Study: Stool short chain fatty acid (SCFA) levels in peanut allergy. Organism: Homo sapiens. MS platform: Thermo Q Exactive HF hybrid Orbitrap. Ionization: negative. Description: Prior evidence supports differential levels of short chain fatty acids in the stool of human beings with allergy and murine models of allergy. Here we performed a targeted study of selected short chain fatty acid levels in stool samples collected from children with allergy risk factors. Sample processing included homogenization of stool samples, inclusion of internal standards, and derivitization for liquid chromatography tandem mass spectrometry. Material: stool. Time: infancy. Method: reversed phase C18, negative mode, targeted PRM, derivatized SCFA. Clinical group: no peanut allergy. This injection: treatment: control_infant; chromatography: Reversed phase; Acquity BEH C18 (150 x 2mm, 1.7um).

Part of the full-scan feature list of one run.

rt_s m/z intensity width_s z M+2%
407 385.8801 4.9e3 2 - -
407 180.0407 4.9e3 5 - -
407 312.9355 4.8e3 3 - -
408 376.0554 2.4e4 3 - -
408 354.0581 1.5e4 2 - -
408 437.9779 1.5e4 2 - -
408 470.0367 1.5e4 3 - -
408 220.0360 1.3e4 3 - -
408 438.0558 1.3e4 3 - -
408 485.0013 1.2e4 2 - -
408 444.0276 1.1e4 2 - -
408 326.0632 9.9e3 3 - -
408 438.0464 9.6e3 3 - -
408 438.0105 9.2e3 2 - -
408 366.0112 7.4e3 3 - -
408 378.0527 6.9e3 2 - -
408 196.8941 5.0e3 11 - -
408 438.9672 1.8e4 3 - -
408 341.0761 1.7e4 3 - -
408 425.0566 1.2e4 3 - -
408 178.0250 1.1e4 4 - -
408 439.9755 1.1e4 2 - -
408 466.0249 1.0e4 3 - -
408 295.8818 6.7e3 5 - -
408 204.0409 4.9e3 2 - -
408 273.1345 4.8e3 2 - -
408 266.0419 1.1e4 3 - -
408 283.9469 5.5e3 7 - -
408 319.1048 4.8e3 2 - -
409 347.9456 7.9e3 3 - -
409 156.0657 6.3e3 9 - -
409 164.8946 5.7e3 4 - -
409 236.7587 5.4e3 3 - -
409 358.8610 5.6e3 3 - -
409 487.1699 5.2e3 1 - -
410 174.9964 1.4e4 5 - -
410 181.0157 8.2e3 6 - -
410 170.8701 6.3e3 21 - -
410 264.9284 5.1e3 5 - -
410 235.9903 9.2e3 7 - -
410 180.9305 6.9e3 2 - -
410 321.9426 6.7e3 4 - -
410 180.9118 6.0e3 3 - -
410 174.9156 5.5e3 2 - -
410 201.1127 5.4e3 23 - -
410 244.8973 4.8e3 4 - -
411 272.8989 1.1e4 66 - -
411 424.9116 5.2e3 1 - -
411 327.1273 1.1e4 25 - -
411 350.9512 7.2e3 3 - -
411 315.0584 1.6e4 4 - -
411 348.9533 1.2e4 3 - -
411 288.0394 1.0e4 4 - -
411 343.8937 4.9e3 5 - -
411 314.8740 5.9e3 22 - -
411 204.9662 5.4e3 6 - -
411 387.8760 5.3e3 2 - -
412 165.0296 1.3e4 3 - -
412 233.0677 9.2e3 3 - -
412 163.8965 1.6e4 42 - -
412 242.8746 7.1e3 4 - -
412 163.0392 6.0e3 3 - -
412 390.8746 5.2e3 19 - -
412 320.0501 1.2e4 5 - -
412 365.8891 7.5e3 3 - -
412 168.9194 6.7e3 13 - -
412 279.0735 6.2e3 2 - -
412 430.9285 5.9e3 9 - -
412 384.8847 5.2e3 5 - -
413 171.1019 9.7e3 20 - -
413 369.8611 8.2e3 9 - -
413 278.0782 8.1e3 2 - -
413 168.9481 7.7e3 11 - -
413 393.1018 6.8e3 2 - -
413 398.8867 5.8e3 3 - -
413 266.9101 5.2e3 3 - -
413 188.1003 2.0e4 23 - -
413 182.9207 7.5e3 5 - -
413 195.0599 6.2e3 3 - -
414 244.9476 1.3e4 11 - -
414 180.8119 8.7e3 10 - -
414 488.8289 8.6e3 10 - -
414 237.9243 7.7e3 8 - -
414 196.8845 6.0e3 8 - -
414 468.8969 5.4e3 3 - -
414 243.1236 2.2e4 57 - -
414 222.8854 1.2e4 3 - -
414 391.8972 6.2e3 1 - -
414 305.0007 1.7e4 5 - -
414 301.1202 1.5e4 4 - -
414 200.9858 1.3e4 5 - -
414 294.8851 1.1e4 5 - -
414 321.0316 1.0e4 2 - -
414 192.0660 7.6e3 10 - -
414 187.0137 7.5e3 33 - -
415 331.0401 1.7e4 5 - -
415 379.9219 9.7e3 3 - -
415 363.8695 9.1e3 7 - -
415 185.0061 8.6e3 67 - -
415 228.9026 2.2e4 78 - -
415 174.9137 1.8e4 5 - -
415 231.0872 1.4e4 32 - -
415 242.0574 1.2e4 4 - -
415 482.1279 2.3e4 5 - -
415 494.0018 2.2e4 4 - -
415 339.9660 2.2e4 3 - -
415 424.0188 1.6e4 2 - -
415 327.0848 1.4e4 3 - -
415 277.0967 1.4e4 5 - -
415 323.9094 1.3e4 123 - -
415 293.0305 1.3e4 5 - -
415 345.1830 1.2e4 5 - -
415 447.1548 9.8e3 2 - -
416 153.0518 1.7e4 4 - -
416 415.9855 1.7e4 6 - -
416 480.1272 1.5e4 3 - -
416 395.9087 1.4e4 67 - -
416 400.9094 1.3e4 8 - -
416 296.0887 1.3e4 2 - -
416 309.0416 9.4e3 4 - -
416 317.0248 2.2e4 4 - -
416 289.1202 1.4e4 3 - -
416 389.0245 1.3e4 4 - -
416 169.0912 1.8e4 4 - -
416 252.0748 1.8e4 4 - -
416 312.9958 1.2e4 6 - -
416 309.9997 1.2e4 2 - -
416 269.1032 1.1e4 8 - -
416 258.1033 1.0e4 2 - -
416 313.0291 1.7e4 5 - -
416 227.9664 1.4e4 10 - -
416 250.1448 1.4e4 68 - -
416 349.9949 1.3e4 4 - -
416 295.0282 1.3e4 4 - -
416 180.9294 1.3e4 11 - -
416 383.0172 1.2e4 5 - -
417 310.9982 1.8e4 6 - -
417 278.1041 1.8e4 3 - -
417 234.7611 1.5e4 7 - -
417 174.9964 1.4e4 4 - -
417 349.0793 1.3e4 6 - -
417 388.0113 1.1e4 5 - -
417 168.9482 1.1e4 5 - -
417 279.9546 9.0e3 2 - -
417 275.0937 2.2e4 6 - -
417 213.9318 1.8e4 3 - -
417 232.9316 1.2e4 4 - -
417 223.9015 1.2e4 3 - -
417 193.0500 1.1e4 10 - -
417 245.1604 1.0e4 8 - -
417 182.9767 1.7e4 6 - -
417 211.0914 1.6e4 4 - -
417 427.8587 1.6e4 3 - -
417 160.9144 1.4e4 6 - -
417 250.9646 1.3e4 4 - -
417 175.9679 1.3e4 10 - -
417 181.0156 1.0e4 8 - -
418 306.0497 1.9e4 4 - -
418 460.1584 1.8e4 2 - -
418 247.9236 1.8e4 67 - -
418 323.9004 1.1e4 4 - -
418 477.0964 1.0e4 2 - -
418 159.9810 9.0e3 67 - -
418 230.7659 1.9e4 3 - -
418 246.9363 1.7e4 68 - -
418 174.9143 1.6e4 6 - -
418 291.8838 1.6e4 29 - -
418 275.9061 1.1e4 2 - -
418 309.0417 1.1e4 16 - -
418 282.9365 9.5e3 6 - -
418 330.1463 9.0e3 3 - -
418 245.0466 8.7e3 2 - -
418 306.0403 8.5e3 3 - -
418 337.8891 6.3e3 9 - -
418 328.8945 1.2e4 6 - -
418 342.9477 1.2e4 12 - -
418 212.0197 1.2e4 17 - -
418 363.8697 8.7e3 44 - -
418 396.8820 8.2e3 2 - -
418 343.8938 6.1e3 10 - -
418 255.0332 5.7e3 19 - -
419 352.9954 2.6e4 3 - -
419 199.9390 1.6e4 2 - -
419 230.8997 1.3e4 47 - -
419 325.9012 1.2e4 66 - -
419 233.9465 1.1e4 26 - -
419 218.3207 1.1e4 1 - -
419 223.7289 1.1e4 1 - -
419 453.1301 1.1e4 2 - -
419 235.8622 1.0e4 7 - -
419 165.0661 9.6e3 2 - -
419 325.9065 9.2e3 29 - -
419 290.8736 8.4e3 10 - -
419 284.9247 8.1e3 12 - -
419 224.9126 7.5e3 17 - -
419 385.8801 6.0e3 5 - -
419 277.0670 5.8e3 3 - -
419 285.0803 1.5e4 10 - -
419 399.9200 1.0e4 50 - -
419 269.1032 1.0e4 4 - -
419 307.9691 9.7e3 4 - -
419 180.8119 8.0e3 15 - -
419 292.9868 7.5e3 9 - -
419 488.8289 7.5e3 9 - -
419 254.9056 6.6e3 64 - -
419 152.0455 6.5e3 3 - -
419 430.9286 6.2e3 8 - -
419 156.0657 5.9e3 2 - -
419 247.0498 2.4e4 3 - -
419 370.8867 1.5e4 93 - -
419 305.9714 1.5e4 4 - -
419 277.8768 1.3e4 66 - -
419 282.9497 1.0e4 18 - -
419 154.9227 9.2e3 67 - -
419 162.8382 8.1e3 64 - -
419 369.8612 7.0e3 8 - -
419 153.9323 6.5e3 19 - -
419 202.9179 5.2e3 8 - -
420 308.9588 1.3e4 4 - -
420 176.8834 6.4e3 3 - -
420 314.9241 6.3e3 17 - -
420 295.9051 5.8e3 2 - -
420 286.9123 5.2e3 2 - -
420 168.9193 5.1e3 2 - -
420 301.9184 1.5e4 67 - -
420 437.8488 6.6e3 11 - -
420 182.8959 6.5e3 48 - -
420 182.9208 6.0e3 8 - -
420 180.8127 5.9e3 2 - -
420 158.8921 4.8e3 3 - -
420 295.0799 2.2e4 31 - -
420 265.0307 7.6e3 65 - -
420 285.0513 6.5e3 7 - -
420 191.9301 6.2e3 6 - -
420 259.0136 5.6e3 5 - -
420 321.9427 5.4e3 8 - -
421 229.8740 1.1e4 25 - -
421 213.0497 1.1e4 3 - -
421 237.8974 8.1e3 53 - -
421 187.0605 6.2e3 6 - -
421 373.9054 5.7e3 5 - -
421 352.8728 5.5e3 7 - -
421 350.0631 9.2e3 2 - -
421 225.9154 8.9e3 15 - -
421 442.1108 8.0e3 3 - -
421 389.8918 5.8e3 4 - -
421 154.9896 9.9e3 41 - -
421 215.0921 8.7e3 64 - -
421 187.8730 7.8e3 63 - -
421 320.8864 7.3e3 31 - -
421 266.9102 4.9e3 1 - -
422 228.0956 2.6e4 33 - -
422 462.8795 5.9e3 5 - -
422 417.9253 5.9e3 15 - -
422 312.9355 5.4e3 5 - -
422 174.9965 1.4e4 8 - -
422 396.8822 5.8e3 4 - -
422 354.1501 4.8e3 1 - -
423 174.9153 9.4e3 3 - -
423 307.8561 7.2e3 43 - -
423 309.8702 8.7e3 43 - -
423 269.0855 5.0e3 2 - -
423 186.9386 4.9e3 4 - -
423 265.9107 1.9e4 65 - -
423 213.0554 1.2e4 4 - -
423 311.0961 7.6e3 9 - -
423 170.8701 6.4e3 8 - -
423 244.9601 5.9e3 46 - -
423 204.9662 5.1e3 6 - -
424 235.9902 9.0e3 23 - -
424 273.9235 5.8e3 6 - -
424 310.0683 5.4e3 3 - -
424 241.8824 1.9e4 67 - -
424 295.8818 5.6e3 5 - -
424 464.8788 5.4e3 7 - -
424 316.8970 8.0e3 8 - -
424 171.8313 7.1e3 4 - -
424 225.1129 5.4e3 7 - -
424 249.9187 5.4e3 5 - -
424 244.8974 4.8e3 3 - -
425 170.8325 6.8e3 7 - -
425 242.8746 5.3e3 2 - -
425 442.1484 1.1e4 3 - -
425 210.9366 6.7e3 8 - -
425 351.9011 6.6e3 62 - -
425 267.8870 5.7e3 8 - -
425 492.2218 5.2e3 1 - -
425 217.1078 4.9e3 7 - -
425 335.1503 4.9e3 4 - -
426 174.9133 1.2e4 3 - -
426 279.9547 9.3e3 65 - -
426 215.9261 7.5e3 40 - -
426 216.9185 7.1e3 35 - -
426 341.1429 5.3e3 4 - -
426 267.9088 8.5e3 24 - -
426 193.9317 4.9e3 6 - -
426 255.1238 6.5e3 16 - -
426 384.8847 6.5e3 26 - -
426 296.1444 6.2e3 3 - -
426 237.9243 5.0e3 11 - -
426 265.9277 4.9e3 4 - -
427 384.0817 9.8e3 3 - -
427 379.0899 8.3e3 2 - -
427 411.8939 7.3e3 66 - -
427 398.8869 6.6e3 6 - -
427 209.8333 1.3e4 60 - -
427 243.9560 6.5e3 22 - -
427 196.8942 4.8e3 2 - -
427 174.9141 1.2e4 4 - -
427 352.0708 9.0e3 3 - -
427 180.9290 8.6e3 6 - -
427 235.8617 8.1e3 9 - -
427 180.9229 6.8e3 30 - -
427 387.1488 5.5e3 13 - -
427 345.8644 5.4e3 13 - -
428 326.0632 2.1e4 3 - -
428 309.0500 1.4e4 3 - -
428 238.0468 1.4e4 3 - -
428 444.0275 1.2e4 3 - -
428 458.0149 1.2e4 3 - -
428 165.8935 8.3e3 62 - -
428 454.0594 8.1e3 2 - -
428 305.9178 7.8e3 64 - -
428 385.9392 6.7e3 8 - -
428 387.8759 6.0e3 14 - -
428 187.8882 5.7e3 33 - -
428 178.0250 2.4e4 3 - -
428 266.0420 2.4e4 3 - -
428 438.0463 2.3e4 3 - -
428 425.0567 2.3e4 3 - -
428 466.0249 1.9e4 3 - -
428 366.0112 1.4e4 3 - -
428 287.0445 8.0e3 2 - -
428 468.0218 7.5e3 1 - -
428 442.0042 6.8e3 2 - -
428 264.0627 6.3e3 2 - -
428 164.8947 5.2e3 7 - -
428 269.0854 5.2e3 2 - -
428 438.0105 1.2e4 2 - -
428 460.0381 7.4e3 2 - -
428 154.9456 6.1e3 33 - -
428 256.8949 4.8e3 2 - -
429 454.0720 1.2e4 2 - -
429 486.0049 6.4e3 1 - -
429 393.0304 6.0e3 3 - -
429 173.1176 5.7e3 16 - -
429 440.0038 5.2e3 2 - -
429 462.8795 5.2e3 14 - -
429 174.9966 1.4e4 3 - -
429 316.9061 1.3e4 54 - -
429 166.9258 9.9e3 30 - -
429 181.0157 8.7e3 19 - -
429 295.8818 6.0e3 10 - -
429 352.8726 5.6e3 4 - -
429 493.0442 5.6e3 2 - -
429 314.9528 4.9e3 2 - -
429 390.8746 6.0e3 16 - -
429 430.9286 5.7e3 17 - -
429 242.8744 5.2e3 1 - -
429 283.9470 4.9e3 13 - -
429 244.9395 4.9e3 3 - -
430 197.0813 8.0e3 15 - -
430 288.9534 8.0e3 64 - -
430 286.9123 5.2e3 16 - -
430 159.8859 5.2e3 4 - -
430 204.9562 4.9e3 15 - -
430 288.9005 6.3e3 2 - -
431 259.0137 5.0e3 6 - -
431 217.8652 2.6e4 66 - -
431 249.0744 1.2e4 27 - -
431 172.0972 9.4e3 56 - -
431 168.0294 6.8e3 19 - -
431 171.8311 6.4e3 2 - -
431 362.9028 6.0e3 2 - -
431 329.8386 5.7e3 12 - -
431 373.9052 5.6e3 5 - -
431 218.9820 1.4e4 67 - -
432 180.9298 9.3e3 3 - -
432 411.2029 6.7e3 3 - -
432 321.9426 6.6e3 54 - -
432 391.8971 5.4e3 13 - -
432 192.0660 5.0e3 5 - -
432 259.9094 4.8e3 8 - -
432 174.9962 1.4e4 11 - -
432 285.0513 5.0e3 6 - -
433 468.8971 5.3e3 4 - -
433 180.0407 2.6e4 3 - -
433 160.9145 8.8e3 31 - -
433 385.9392 5.5e3 5 - -
433 343.8937 5.5e3 5 - -
433 171.8311 6.4e3 5 - -
433 217.1078 6.2e3 9 - -
433 291.8747 5.4e3 4 - -
434 341.0893 1.9e4 3 - -
434 213.0223 8.3e3 52 - -
434 204.9662 5.9e3 17 - -
434 265.9278 5.1e3 6 - -
435 346.1046 1.0e4 3 - -
435 179.9805 6.2e3 45 - -
435 316.8749 5.3e3 10 - -
